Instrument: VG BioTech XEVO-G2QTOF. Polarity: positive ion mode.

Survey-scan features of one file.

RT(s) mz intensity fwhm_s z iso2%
50 122.924 1.4e3 3 - -
57 381.079 1.3e3 4 - -
59 383.070 1.1e2 4 - -
59 382.084 1.7e2 5 - -
64 162.020 1.1e2 4 - -
68 308.091 8.0e1 4 - -
68 179.043 4.5e1 4 - -
75 130.121 1.1e2 3 - -
76 68.995 8.4e1 6 - -
77 69.000 7.9e1 6 - -
83 144.011 7.6e1 6 - -
83 162.022 2.6e2 5 - -
84 233.054 1.4e2 2 - -
84 76.021 1.3e2 3 - -
84 179.050 4.0e2 7 - -
85 179.047 3.1e2 4 - -
85 308.091 2.8e2 6 - -
85 116.018 5.7e1 3 - -
92 68.996 8.1e1 8 - -
97 84.045 3.0e1 5 - -
105 165.055 9.6e1 1 - -
109 86.096 3.1e2 7 - -
110 86.100 1.4e2 3 - -
112 132.099 1.2e2 7 - -
128 117.029 3.9e1 2 - -
129 145.027 9.0e1 5 - -
130 163.040 2.0e2 2 - -
130 135.045 1.6e2 3 - -
130 89.039 7.1e1 6 - -
130 117.034 6.5e1 5 - -
133 163.037 2.1e2 3 - -
136 121.082 1.3e2 1 - -
136 107.049 5.0e1 2 - -
137 121.090 6.7e1 1 - -
137 120.080 1.2e3 3 - -
137 166.084 2.1e2 2 - -
137 103.050 4.4e1 4 - -
138 131.047 4.2e1 2 - -
145 251.141 3.6e2 3 - -
146 145.029 9.2e1 2 - -
146 89.104 4.4e1 3 - -
146 234.112 1.1e2 2 - -
146 89.041 4.2e1 2 - -
147 89.109 9.1e1 2 - -
147 163.037 4.0e2 2 - -
147 117.035 9.1e1 3 - -
154 188.037 7.6e1 3 - -
159 164.033 5.6e1 2 - -
159 710.187 1.1e2 1 - -
160 355.102 4.6e2 2 - -
160 709.193 3.6e2 5 - -
160 163.038 1.2e3 5 1 -
161 710.209 1.3e2 5 - -
161 517.139 1.2e2 5 - -
161 499.136 1.1e2 4 - -
165 499.126 1.6e2 2 - -
165 157.053 1.0e2 2 - -
165 175.057 1.2e2 3 - -
165 711.215 3.8e1 3 - -
165 709.206 2.0e2 2 - -
165 447.111 7.1e1 1 - -
166 157.049 1.2e2 3 - -
166 325.071 1.2e2 3 - -
166 163.035 9.2e1 3 - -
167 297.083 7.0e1 2 - -
167 139.039 5.6e1 1 - -
172 163.039 8.8e2 2 1 -
172 499.123 3.3e2 2 - -
172 164.038 8.5e1 2 - -
172 341.068 4.1e1 3 - -
172 708.187 3.5e1 3 - -
173 297.071 1.3e2 3 - -
173 295.057 1.5e2 2 - -
173 295.070 5.3e1 2 - -
173 111.044 3.9e1 2 - -
174 447.113 6.1e2 4 - -
174 307.059 5.4e1 4 - -
174 499.134 1.7e2 2 - -
174 710.193 1.4e2 4 - -
174 129.056 8.2e1 2 - -
177 465.104 5.0e2 1 - -
177 628.157 9.5e1 2 - -
183 163.038 5.7e3 6 - -
183 145.028 2.1e3 6 1 -
183 165.040 8.7e1 7 - -
184 79.054 1.5e2 5 - -
185 117.033 1.5e3 5 1 -
185 89.039 1.2e3 5 - -
185 107.049 2.5e2 5 - -
185 136.043 1.4e2 5 - -
185 135.043 1.5e3 6 - -
185 164.041 5.1e2 5 - -
186 77.041 9.9e1 4 - -
186 118.037 1.1e2 9 - -
189 89.036 2.8e2 2 - -
189 147.045 1.9e2 2 - -
190 146.027 2.6e1 4 - -
191 135.045 2.1e2 3 - -
191 147.039 9.2e1 3 - -
191 119.048 6.3e1 4 - -
192 164.040 5.7e1 2 - -
204 107.049 1.7e2 3 - -
204 146.036 6.6e1 4 - -
204 118.040 6.0e1 5 - -
204 163.039 3.4e3 4 1 -
204 135.044 9.3e2 4 - -
204 117.034 8.1e2 5 - -
205 145.028 1.0e3 4 1 -
205 89.038 3.6e2 5 - -
208 112.075 3.0e2 3 - -
208 240.159 1.6e3 3 - -
208 140.106 4.9e2 3 - -
209 96.079 1.2e2 3 - -
212 236.184 2.6e2 3 - -
213 86.096 9.7e2 2 - -
213 235.179 1.1e3 3 - -
218 934.253 1.8e2 1 - -
218 804.217 9.3e1 3 - -
218 700.178 3.5e1 2 - -
219 852.272 9.9e1 2 - -
219 805.194 6.8e1 2 - -
220 932.240 1.9e3 6 - -
220 934.241 4.7e2 5 - -
220 852.305 9.6e1 3 - -
221 852.237 7.3e1 2 - -
221 834.270 2.1e2 1 - -
221 933.236 6.9e2 4 - -
222 853.303 1.1e2 1 - -
222 817.270 4.3e1 1 - -
222 705.236 1.8e2 2 - -
222 914.244 1.6e2 3 1 -
223 935.244 1.2e2 4 - -
223 687.219 9.2e1 3 - -
224 834.310 7.2e1 3 - -
224 916.245 1.6e3 2 1 14
225 179.048 1.1e2 4 - -
225 918.215 1.6e2 1 - -
231 93.069 8.0e1 3 - -
232 649.214 3.7e2 1 - -
232 584.193 5.0e1 1 - -
233 171.078 3.5e1 2 - -
233 630.196 3.1e2 1 1 -
233 509.178 2.9e2 2 1 -
234 648.213 9.2e2 3 - -
234 650.203 1.4e2 1 - -
234 631.226 1.2e2 1 - -
240 287.053 6.5e2 3 1 -
241 581.143 1.7e2 2 - -
241 288.051 1.0e2 2 - -
244 303.049 1.7e3 2 - -
248 449.108 4.9e3 2 1 5
248 288.059 3.3e3 2 - -
248 153.020 3.3e2 2 - -
248 153.015 2.8e2 3 - -
248 241.048 9.8e1 2 - -
257 483.218 3.8e1 2 - -
257 529.206 1.3e2 2 - -
257 493.180 7.7e1 3 - -
257 610.185 7.3e1 2 - -
258 609.162 4.5e2 3 - -
258 627.179 8.9e1 3 - -
258 611.164 7.8e1 1 - -
258 511.194 1.0e2 2 - -
265 650.212 9.6e1 1 - -
265 491.178 8.8e1 2 - -
266 648.212 1.2e3 3 - -
266 122.027 2.3e2 2 - -
267 649.208 2.3e2 1 - -
267 650.220 1.3e2 2 - -
268 630.206 9.3e1 1 - -
269 271.059 2.6e3 3 1 -
269 434.117 1.9e2 3 - -
275 301.069 1.1e3 2 1 -
275 463.121 3.8e2 1 1 -
275 258.052 5.5e1 1 - -
277 301.064 5.2e2 1 - -
277 286.049 1.6e2 1 - -
277 463.110 1.1e2 2 - -
280 632.218 6.9e2 2 - -
280 631.217 8.6e1 2 - -
281 630.192 1.6e2 3 - -
285 632.200 1.4e2 2 - -
287 122.026 4.8e2 3 - -
287 651.216 1.1e2 4 - -
287 648.209 3.2e3 3 1 11
287 509.178 5.9e2 3 1 -
287 527.185 3.2e2 2 - -
288 630.202 1.9e2 3 - -
288 499.205 4.2e1 3 - -
288 492.174 3.5e1 3 - -
288 429.164 2.2e1 3 - -
289 527.196 1.8e2 4 - -
289 445.154 6.8e1 3 - -
292 481.173 7.6e1 2 - -
292 463.158 3.4e1 2 - -
292 510.183 1.3e2 1 - -
292 491.174 8.9e1 3 - -
293 509.184 2.3e2 2 - -
293 630.215 2.0e2 3 1 22
293 528.204 6.2e1 1 - -
293 648.213 1.7e3 3 1 -
293 630.174 1.1e2 1 - -
293 509.195 1.3e2 3 - -
293 122.029 3.1e2 3 - -
294 122.025 2.1e2 2 - -
294 650.190 9.2e1 1 - -
294 527.210 1.3e2 2 - -
295 648.228 5.9e2 2 - -
295 527.190 2.7e2 2 - -
302 608.159 1.2e2 2 - -
302 527.189 1.4e2 3 - -
304 607.155 3.4e2 4 - -
304 491.184 1.0e2 5 - -
304 463.191 4.1e1 6 - -
307 135.081 1.7e2 4 - -
307 467.167 3.6e1 6 - -
307 197.095 1.8e2 4 - -
307 492.160 8.6e1 7 - -
307 143.085 2.0e1 5 - -
308 147.077 1.5e2 7 - -
309 481.174 1.6e2 7 - -
309 361.091 1.1e2 4 - -
309 445.167 5.2e1 8 - -
309 481.190 2.3e2 11 1 -
309 147.081 7.0e1 7 - -
309 509.117 2.2e1 7 - -
310 185.094 5.9e1 6 - -
311 145.102 4.8e1 7 - -
314 509.180 3.1e3 9 1 6
314 171.080 2.2e2 5 - -
314 473.153 1.9e2 6 - -
314 482.176 5.8e1 8 - -
314 427.161 4.9e1 8 - -
314 492.178 2.8e2 5 - -
314 337.151 6.6e1 5 - -
317 493.185 4.4e2 4 - -
317 511.207 5.5e1 11 - -
317 591.158 6.4e2 4 - -
318 475.170 2.0e2 4 - -
318 494.198 1.5e2 5 - -
324 566.203 2.2e2 2 - -
324 565.211 7.1e2 2 - -
324 503.208 1.0e2 2 - -
325 403.216 4.1e1 1 - -
325 431.224 3.4e1 2 - -
330 527.190 2.2e3 9 1 4
330 509.179 4.9e2 7 - -
331 473.150 5.2e1 6 - -
332 481.170 2.4e2 8 - -
333 528.199 3.1e2 4 - -
334 481.181 1.3e2 6 - -
339 251.141 1.6e2 1 - -
339 588.254 3.1e2 1 - -
339 590.262 4.2e1 2 - -
340 403.226 6.4e1 2 - -
342 509.174 3.8e2 2 1 -
346 125.055 5.4e1 2 - -
347 599.212 8.3e1 1 - -
348 155.083 3.7e1 6 - -
350 483.200 1.3e3 9 1 -
350 465.187 1.6e2 7 - -
351 609.161 6.0e2 6 1 14
353 493.184 2.1e2 4 1 -
354 441.149 5.6e1 5 - -
355 611.145 4.2e1 7 - -
356 484.205 2.7e2 2 - -
361 509.181 9.1e2 2 1 -
361 510.192 2.4e2 2 - -
361 464.163 2.1e1 3 - -
362 491.165 1.0e3 5 - -
362 463.172 1.9e2 2 - -
362 155.084 5.5e1 1 - -
363 491.176 6.4e2 2 1 -
363 171.081 6.0e1 3 - -
365 491.155 1.0e2 2 - -
373 493.180 7.5e1 1 - -
375 511.195 4.1e1 2 - -
375 674.224 1.6e2 2 - -
378 708.351 1.0e2 1 - -
378 707.358 4.1e2 1 - -
378 708.380 6.9e1 1 - -
381 510.179 2.5e2 2 - -
385 465.226 1.6e2 2 - -
397 527.194 1.2e3 4 1 -
397 491.170 1.5e2 4 - -
399 509.183 5.5e2 4 - -
400 466.152 4.2e1 2 - -
462 143.087 2.2e1 3 - -
462 183.079 4.0e1 3 - -
462 209.100 2.2e1 4 - -
462 475.179 1.0e2 4 - -
462 430.174 4.8e1 2 - -
462 197.094 3.9e1 3 - -
463 493.186 1.0e3 3 1 8
463 511.198 1.7e3 4 1 10
464 451.178 8.9e1 4 - -
464 143.081 4.6e1 4 - -
464 173.096 2.1e1 2 - -
465 493.200 2.9e2 2 - -
655 95.085 1.0e2 4 - -
684 608.299 4.9e2 1 - -
685 607.286 5.7e2 3 - -
690 149.026 1.8e2 3 - -
696 108.902 7.3e1 6 - -
703 147.930 1.7e2 4 - -
704 108.906 6.7e1 5 - -
706 149.931 1.5e2 4 - -
713 339.356 1.7e2 3 - -
713 97.101 6.0e1 2 - -
714 338.342 8.7e2 3 - -
714 339.339 1.8e2 3 - -
714 135.117 4.1e1 2 - -
714 83.085 9.7e1 2 - -
714 321.321 7.9e1 1 - -
718 149.931 1.3e2 4 - -
720 147.932 1.6e2 6 - -
722 108.905 6.1e1 2 - -
724 149.932 1.8e2 6 - -
729 147.929 1.1e2 12 - -
734 149.928 2.1e2 5 - -
735 147.932 1.8e2 4 - -
735 108.904 7.0e1 8 - -
741 149.932 1.5e2 4 - -
747 149.930 1.6e2 5 - -
752 106.905 8.7e1 3 - -
758 108.905 8.0e1 4 - -
760 106.904 6.8e1 6 - -
764 108.902 3.9e1 3 - -
807 97.968 6.3e1 5 - -
826 97.970 3.8e1 3 - -
831 97.968 3.9e1 4 - -
834 97.968 3.9e1 4 - -
886 97.967 5.0e1 6 - -
